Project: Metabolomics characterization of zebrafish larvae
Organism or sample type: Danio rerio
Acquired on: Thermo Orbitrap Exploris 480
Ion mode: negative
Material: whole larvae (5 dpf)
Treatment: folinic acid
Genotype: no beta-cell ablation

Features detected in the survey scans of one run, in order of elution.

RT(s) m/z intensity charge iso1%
177 357.109 1.3e5 1 23
177 214.028 1.3e5 - -
177 106.986 7.5e4 - -
178 362.101 4.1e5 - -
178 87.009 2.6e5 - -
178 96.970 2.5e5 - -
178 87.045 2.4e5 - -
178 124.002 1.7e5 - -
178 343.206 1.6e5 - -
178 93.021 1.6e5 - -
178 109.986 1.4e5 - -
178 135.042 6.1e4 - -
178 240.871 5.5e4 - -
178 170.021 5.4e5 - -
178 246.038 1.8e5 - -
178 848.544 1.3e5 - -
178 216.024 7.5e4 - -
178 321.046 7.3e4 - -
178 184.036 6.6e4 - -
180 332.045 5.1e5 1 15
180 744.519 3.5e5 1 47
180 861.549 3.0e5 - -
180 786.529 1.2e5 - -
180 172.098 1.2e5 - -
180 200.129 1.1e5 - -
180 280.086 7.9e4 - -
180 277.976 5.9e4 - -
180 100.934 1.1e5 - -
180 144.923 9.3e4 - -
181 119.035 1.5e5 - -
181 181.122 1.4e5 - -
181 248.096 7.3e4 - -
181 282.010 6.1e4 - -
181 91.004 6.0e4 - -
182 274.131 6.3e4 - -
182 787.532 6.3e4 - -
184 273.128 4.4e5 - -
184 117.056 3.7e5 - -
184 172.958 1.8e5 - -
184 194.906 1.5e5 - -
